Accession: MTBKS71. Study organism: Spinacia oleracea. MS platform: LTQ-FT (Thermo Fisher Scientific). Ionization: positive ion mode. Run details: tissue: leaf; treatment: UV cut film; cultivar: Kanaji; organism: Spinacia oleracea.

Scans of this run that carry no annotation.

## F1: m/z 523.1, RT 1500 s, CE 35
**DOMINANT (over 50%)** 347.1

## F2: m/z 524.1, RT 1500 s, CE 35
**DOMINANT (over 50%)** 347.1; 348.1

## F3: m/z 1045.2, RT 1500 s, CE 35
**DOMINANT (over 50%)** 551.4; 911.5; 947.3

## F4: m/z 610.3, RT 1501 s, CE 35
**MINOR (up to 15%)** 174.1; 224.2; 236.2; 336.3; 348.1; 365.2; 366.2; 368.2; 369.3; 413.3; 434.2; 436.1; 578.2; 591.3; 592.3
**INTERMEDIATE (15 to 50%)** 195.1; 398.2; 449.3; 577.2
**DOMINANT (over 50%)** 397.2; 448.2

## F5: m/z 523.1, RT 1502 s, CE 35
**DOMINANT (over 50%)** 347.1

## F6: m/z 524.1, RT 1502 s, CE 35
**DOMINANT (over 50%)** 347.1; 348.1

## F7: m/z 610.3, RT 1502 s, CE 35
**MINOR (up to 15%)** 174.2; 192.3; 196.1; 224.2; 236.2; 348.2; 366.2; 368.1; 380.1; 413.1; 434.2; 436.2; 437.2; 578.3; 592.2
**INTERMEDIATE (15 to 50%)** 195.1; 365.2; 398.3; 449.2; 577.3
**DOMINANT (over 50%)** 397.2; 448.2

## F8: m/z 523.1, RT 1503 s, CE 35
**DOMINANT (over 50%)** 347.1

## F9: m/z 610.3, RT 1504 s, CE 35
**MINOR (up to 15%)** 174.2; 192.1; 224.3; 236.3; 336.2; 348.3; 365.2; 366.2; 368.1; 404.2; 434.2; 436.1; 437.2; 578.2; 592.2
**INTERMEDIATE (15 to 50%)** 195.1; 398.3; 449.2; 577.2
**DOMINANT (over 50%)** 397.2; 448.2

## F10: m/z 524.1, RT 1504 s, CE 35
**DOMINANT (over 50%)** 347.1; 348.1

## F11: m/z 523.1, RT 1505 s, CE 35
**DOMINANT (over 50%)** 347.1

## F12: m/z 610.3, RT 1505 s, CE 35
**MINOR (up to 15%)** 174.2; 224.1; 236.2; 336.2; 337.3; 348.1; 365.2; 366.2; 368.1; 369.2; 404.1; 434.2; 436.1; 437.2; 578.3; 592.3
**INTERMEDIATE (15 to 50%)** 195.1; 398.2; 449.3; 577.2
**DOMINANT (over 50%)** 397.2; 448.2

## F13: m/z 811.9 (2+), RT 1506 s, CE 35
**MINOR (up to 15%)** 666.9; 723.5; 728.5; 789.1; 793.6; 794.6; 995.3; 1065.4; 1066.4; 1164.7; 1166.4; 1221.6; 1222.6; 1223.5
**INTERMEDIATE (15 to 50%)** 666.2; 681.0; 722.8; 788.3; 1165.5
**DOMINANT (over 50%)** 680.2; 736.7; 737.4

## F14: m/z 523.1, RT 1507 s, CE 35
**DOMINANT (over 50%)** 347.1

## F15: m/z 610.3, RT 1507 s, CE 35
**MINOR (up to 15%)** 174.2; 192.2; 224.1; 236.1; 348.2; 365.2; 366.3; 368.2; 369.3; 380.2; 434.2; 436.0; 437.1; 578.3; 592.2
**INTERMEDIATE (15 to 50%)** 195.1; 398.3; 449.2; 577.3
**DOMINANT (over 50%)** 397.2; 448.2

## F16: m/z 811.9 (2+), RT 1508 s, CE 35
**MINOR (up to 15%)** 308.1; 665.8; 727.8; 728.6; 736.3; 737.9; 793.6; 995.4; 1065.4; 1066.4; 1164.5; 1166.5; 1221.6; 1222.5; 1223.5
**INTERMEDIATE (15 to 50%)** 666.5; 681.0; 723.0; 788.5; 1165.5
**DOMINANT (over 50%)** 680.2; 737.0

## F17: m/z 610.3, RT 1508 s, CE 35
**MINOR (up to 15%)** 174.2; 192.2; 196.2; 224.2; 236.1; 336.2; 348.3; 365.2; 366.2; 368.1; 369.2; 434.2; 436.1; 578.3; 591.2; 592.3
**INTERMEDIATE (15 to 50%)** 195.0; 398.3; 449.2; 577.2
**DOMINANT (over 50%)** 397.2; 448.2

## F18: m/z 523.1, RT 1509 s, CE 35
**DOMINANT (over 50%)** 347.1

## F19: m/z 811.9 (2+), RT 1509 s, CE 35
**MINOR (up to 15%)** 666.9; 722.8; 723.5; 728.7; 738.0; 788.3; 788.9; 793.6; 794.3; 995.5; 1065.5; 1066.4; 1067.4; 1164.6; 1166.5; 1222.5; 1223.4
**INTERMEDIATE (15 to 50%)** 666.2; 680.1; 680.9; 1165.5
**DOMINANT (over 50%)** 737.0

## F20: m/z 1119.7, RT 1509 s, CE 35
**INTERMEDIATE (15 to 50%)** 384.2; 795.6; 957.4; 1102.5
**DOMINANT (over 50%)** 616.1; 675.7; 737.0; 925.1

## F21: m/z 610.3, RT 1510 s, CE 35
**MINOR (up to 15%)** 174.1; 192.2; 224.1; 236.2; 348.3; 365.3; 366.3; 368.2; 369.2; 404.2; 434.2; 436.2; 437.2; 578.3; 591.4; 592.4
**INTERMEDIATE (15 to 50%)** 195.1; 398.2; 449.2; 577.2
**DOMINANT (over 50%)** 397.2; 448.2

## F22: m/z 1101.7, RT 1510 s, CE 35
**MINOR (up to 15%)** 339.2; 391.2; 486.3; 504.3; 514.1; 536.3; 598.4; 607.2; 637.2; 745.3; 834.2; 859.2; 873.2; 891.3; 892.3; 970.5; 988.3; 1043.3
**INTERMEDIATE (15 to 50%)** 485.3; 647.2; 1083.5
**DOMINANT (over 50%)** 665.3

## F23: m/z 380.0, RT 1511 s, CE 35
**MINOR (up to 15%)** 310.0
**INTERMEDIATE (15 to 50%)** 311.0
**DOMINANT (over 50%)** 312.0

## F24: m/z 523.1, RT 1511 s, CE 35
**DOMINANT (over 50%)** 347.1

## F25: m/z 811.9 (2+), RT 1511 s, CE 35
**MINOR (up to 15%)** 722.8; 723.5; 728.1; 737.9; 788.3; 789.0; 793.9; 994.3; 995.5; 1065.4; 1066.4; 1067.4; 1164.7; 1165.5; 1166.4; 1221.5; 1222.6; 1223.5
**INTERMEDIATE (15 to 50%)** 666.5; 680.2; 680.9
**DOMINANT (over 50%)** 736.9

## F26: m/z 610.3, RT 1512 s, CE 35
**MINOR (up to 15%)** 174.1; 192.1; 224.1; 236.2; 337.1; 348.2; 365.2; 366.2; 368.1; 380.2; 434.1; 436.1; 437.2; 578.2; 591.3; 592.3
**INTERMEDIATE (15 to 50%)** 195.1; 398.2; 449.3; 577.2
**DOMINANT (over 50%)** 397.2; 448.2

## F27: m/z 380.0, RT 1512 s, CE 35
**MINOR (up to 15%)** 310.1
**INTERMEDIATE (15 to 50%)** 311.1
**DOMINANT (over 50%)** 312.0

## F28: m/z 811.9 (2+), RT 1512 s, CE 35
**MINOR (up to 15%)** 667.0; 722.8; 723.5; 728.0; 737.9; 788.3; 788.9; 793.7; 995.3; 1065.4; 1066.4; 1067.4; 1164.5; 1166.5; 1222.5; 1223.5
**INTERMEDIATE (15 to 50%)** 666.2; 681.0; 736.3; 1165.6
**DOMINANT (over 50%)** 680.2; 737.0

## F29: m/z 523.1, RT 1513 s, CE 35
**DOMINANT (over 50%)** 347.1

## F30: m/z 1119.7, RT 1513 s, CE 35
**MINOR (up to 15%)** 894.4
**INTERMEDIATE (15 to 50%)** 598.6; 655.1; 891.4; 910.5
**DOMINANT (over 50%)** 506.5; 649.4; 1099.8

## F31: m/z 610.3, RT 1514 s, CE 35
**MINOR (up to 15%)** 174.2; 196.2; 224.3; 236.1; 348.3; 365.2; 366.2; 368.2; 369.3; 404.2; 434.2; 436.1; 437.2; 578.2; 592.2
**INTERMEDIATE (15 to 50%)** 195.2; 398.2; 449.2; 577.3
**DOMINANT (over 50%)** 397.2; 448.2

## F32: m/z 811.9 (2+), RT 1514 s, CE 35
**MINOR (up to 15%)** 667.0; 728.1; 737.9; 788.3; 788.9; 793.6; 794.4; 995.4; 1065.6; 1066.5; 1067.4; 1164.4; 1166.5; 1221.5; 1222.4; 1223.5
**INTERMEDIATE (15 to 50%)** 666.2; 680.2; 681.0; 723.0; 1165.5
**DOMINANT (over 50%)** 737.0

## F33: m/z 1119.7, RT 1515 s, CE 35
**INTERMEDIATE (15 to 50%)** 395.4; 561.3; 722.2; 828.4; 943.4; 1091.4
**DOMINANT (over 50%)** 597.4; 866.5; 936.5; 1069.3; 1086.8

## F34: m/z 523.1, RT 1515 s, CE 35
**DOMINANT (over 50%)** 347.1

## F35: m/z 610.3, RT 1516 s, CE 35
**MINOR (up to 15%)** 174.2; 192.3; 224.2; 236.2; 336.2; 348.3; 365.2; 366.3; 368.2; 369.3; 380.2; 434.3; 436.1; 437.2; 578.3; 592.2
**INTERMEDIATE (15 to 50%)** 195.1; 398.2; 449.2; 577.3
**DOMINANT (over 50%)** 397.2; 448.2

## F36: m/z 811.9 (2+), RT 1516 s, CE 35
**MINOR (up to 15%)** 666.9; 681.4; 722.8; 723.6; 727.9; 728.6; 737.9; 788.3; 789.0; 793.5; 1065.4; 1066.4; 1164.5; 1166.5; 1221.5; 1222.5; 1223.5
**INTERMEDIATE (15 to 50%)** 666.2; 679.9; 680.5; 1165.5
**DOMINANT (over 50%)** 736.9

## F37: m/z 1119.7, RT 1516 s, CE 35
**INTERMEDIATE (15 to 50%)** 943.4
**DOMINANT (over 50%)** 587.1; 611.2; 634.5; 648.4; 752.3; 1001.3

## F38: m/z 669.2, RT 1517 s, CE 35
**MINOR (up to 15%)** 328.1; 331.2; 345.3; 346.2
**INTERMEDIATE (15 to 50%)** 537.1
**DOMINANT (over 50%)** 361.1

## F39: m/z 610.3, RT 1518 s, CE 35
**MINOR (up to 15%)** 174.1; 236.1; 365.2; 366.3; 368.0; 369.2; 380.1; 434.3; 435.6; 436.2; 578.3; 591.3; 592.2
**INTERMEDIATE (15 to 50%)** 195.2; 398.2; 449.2; 577.2
**DOMINANT (over 50%)** 397.2; 448.2

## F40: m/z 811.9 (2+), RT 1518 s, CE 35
**MINOR (up to 15%)** 667.0; 723.5; 728.3; 788.3; 789.0; 793.3; 794.0; 995.4; 1065.4; 1066.5; 1164.6; 1166.5; 1221.5; 1222.5; 1223.5
**INTERMEDIATE (15 to 50%)** 666.2; 681.0; 722.8; 737.5; 1165.5
**DOMINANT (over 50%)** 680.2; 736.8

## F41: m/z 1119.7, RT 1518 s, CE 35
**MINOR (up to 15%)** 1051.8; 1086.9
**INTERMEDIATE (15 to 50%)** 394.2; 413.7; 501.1; 695.3; 906.9; 916.4; 987.2; 1101.7
**DOMINANT (over 50%)** 982.5; 1039.2; 1056.9

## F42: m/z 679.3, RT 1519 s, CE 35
**MINOR (up to 15%)** 315.2; 337.1; 401.2; 508.0; 587.2; 603.2; 611.1; 619.0; 643.1; 661.2
**INTERMEDIATE (15 to 50%)** 464.2; 490.2; 522.1; 629.1
**DOMINANT (over 50%)** 647.2

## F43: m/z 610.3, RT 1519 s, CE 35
**MINOR (up to 15%)** 174.2; 224.2; 236.2; 348.2; 365.2; 366.2; 368.2; 369.2; 434.2; 436.1; 437.3; 578.3; 591.3; 592.2
**INTERMEDIATE (15 to 50%)** 195.2; 398.2; 449.3; 577.2
**DOMINANT (over 50%)** 397.2; 448.2

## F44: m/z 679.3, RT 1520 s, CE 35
**MINOR (up to 15%)** 299.2; 315.2; 337.3; 401.1; 508.0; 587.2; 603.2; 611.1; 619.2; 629.1; 643.2; 661.2
**INTERMEDIATE (15 to 50%)** 464.2; 490.2; 522.1
**DOMINANT (over 50%)** 647.2

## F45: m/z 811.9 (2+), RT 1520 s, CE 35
**MINOR (up to 15%)** 308.3; 667.1; 723.5; 728.1; 793.3; 794.2; 995.4; 1065.4; 1066.4; 1164.5; 1166.5; 1221.4; 1223.5
**INTERMEDIATE (15 to 50%)** 666.3; 681.0; 722.8; 788.5; 1165.5; 1222.4
**DOMINANT (over 50%)** 680.2; 736.7; 737.5

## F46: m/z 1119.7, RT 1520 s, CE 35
**MINOR (up to 15%)** 926.3
**INTERMEDIATE (15 to 50%)** 434.2; 609.4; 680.6; 943.6
**DOMINANT (over 50%)** 617.0; 992.5; 1039.1

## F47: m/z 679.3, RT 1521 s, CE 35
**MINOR (up to 15%)** 315.1; 337.2; 401.1; 508.1; 587.2; 603.2; 611.2; 619.2; 629.3; 643.1; 661.3
**INTERMEDIATE (15 to 50%)** 464.3; 490.1; 522.1
**DOMINANT (over 50%)** 647.2

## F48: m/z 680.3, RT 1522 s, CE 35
**MINOR (up to 15%)** 315.2; 337.2; 401.2; 465.2; 491.2; 508.0; 509.0; 603.3; 604.2; 611.2; 612.2; 629.1; 630.2; 643.1; 644.2; 661.2
**INTERMEDIATE (15 to 50%)** 464.2; 490.1; 522.2; 523.2
**DOMINANT (over 50%)** 647.2; 648.2

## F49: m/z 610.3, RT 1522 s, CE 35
**MINOR (up to 15%)** 174.2; 192.1; 224.2; 236.2; 336.0; 365.2; 366.3; 368.2; 369.3; 413.2; 434.2; 436.0; 437.2; 578.3; 591.4; 592.3
**INTERMEDIATE (15 to 50%)** 195.1; 398.2; 449.2; 577.3
**DOMINANT (over 50%)** 397.2; 448.2

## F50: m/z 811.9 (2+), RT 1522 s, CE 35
**MINOR (up to 15%)** 308.2; 727.7; 728.5; 789.6; 994.5; 995.4; 1066.3; 1067.4; 1164.5; 1166.5; 1223.5
**INTERMEDIATE (15 to 50%)** 666.2; 667.0; 680.9; 723.1; 788.6; 793.8; 1165.4; 1222.5
**DOMINANT (over 50%)** 680.2; 736.7; 737.4

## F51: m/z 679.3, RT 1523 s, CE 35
**MINOR (up to 15%)** 315.2; 337.2; 401.2; 507.9; 587.3; 603.2; 611.2; 619.1; 643.1; 661.2
**INTERMEDIATE (15 to 50%)** 464.2; 490.1; 522.1; 629.1
**DOMINANT (over 50%)** 647.1

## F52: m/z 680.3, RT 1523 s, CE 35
**MINOR (up to 15%)** 315.2; 337.2; 401.2; 402.2; 508.0; 509.1; 603.2; 604.2; 611.2; 612.2; 629.1; 630.2; 643.1; 644.2
**INTERMEDIATE (15 to 50%)** 464.2; 465.2; 490.1; 491.3; 522.1; 523.2
**DOMINANT (over 50%)** 647.1; 648.2

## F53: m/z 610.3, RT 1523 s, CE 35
**MINOR (up to 15%)** 174.1; 196.2; 224.2; 236.2; 365.2; 366.2; 368.2; 369.2; 380.3; 434.2; 436.1; 437.3; 578.2; 591.2; 592.2
**INTERMEDIATE (15 to 50%)** 195.1; 398.3; 449.1; 577.2
**DOMINANT (over 50%)** 397.2; 448.1

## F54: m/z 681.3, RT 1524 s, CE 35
**MINOR (up to 15%)** 337.1; 402.1; 464.1; 465.2; 490.1; 491.3; 509.1; 510.1; 522.1; 589.3; 605.3; 613.2; 645.2; 647.5; 663.1
**INTERMEDIATE (15 to 50%)** 466.3; 492.2; 523.2; 524.2; 631.3; 648.4
**DOMINANT (over 50%)** 649.2

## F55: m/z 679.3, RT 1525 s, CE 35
**MINOR (up to 15%)** 315.2; 337.2; 357.1; 401.2; 508.1; 587.2; 603.1; 611.2; 619.2; 629.2; 643.2; 661.2
**INTERMEDIATE (15 to 50%)** 464.2; 490.2; 522.1
**DOMINANT (over 50%)** 647.1

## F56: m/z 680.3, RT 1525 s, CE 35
**MINOR (up to 15%)** 315.2; 337.2; 401.1; 465.2; 491.2; 508.0; 509.0; 603.1; 604.2; 611.1; 612.1; 630.2; 643.1; 644.1; 661.1
**INTERMEDIATE (15 to 50%)** 464.1; 490.1; 522.1; 523.1; 629.2
**DOMINANT (over 50%)** 647.2; 648.2

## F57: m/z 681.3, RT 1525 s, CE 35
**MINOR (up to 15%)** 402.1; 403.1; 464.3; 465.2; 466.3; 490.1; 491.1; 509.1; 510.1; 522.1; 589.2; 605.3; 613.2; 630.4; 645.1; 647.5
**INTERMEDIATE (15 to 50%)** 492.1; 523.1; 524.2; 631.1; 648.3
**DOMINANT (over 50%)** 649.2

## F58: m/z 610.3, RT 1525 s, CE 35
**MINOR (up to 15%)** 174.2; 196.2; 224.1; 236.2; 366.3; 368.2; 369.2; 380.3; 404.3; 434.1; 436.1; 437.2; 578.3; 592.2
**INTERMEDIATE (15 to 50%)** 195.1; 365.2; 398.2; 449.3; 577.2
**DOMINANT (over 50%)** 397.2; 448.2

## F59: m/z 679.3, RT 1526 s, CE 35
**MINOR (up to 15%)** 315.2; 337.2; 401.1; 482.2; 507.9; 587.1; 603.3; 611.1; 619.2; 643.2; 661.1
**INTERMEDIATE (15 to 50%)** 464.1; 490.2; 522.2; 629.1
**DOMINANT (over 50%)** 647.2

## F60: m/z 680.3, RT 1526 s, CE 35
**MINOR (up to 15%)** 315.2; 337.2; 401.2; 465.2; 491.2; 508.0; 509.1; 603.2; 611.2; 612.1; 619.1; 630.2; 643.2; 644.2; 661.1
**INTERMEDIATE (15 to 50%)** 464.2; 490.2; 522.1; 523.2; 629.2
**DOMINANT (over 50%)** 647.2; 648.2
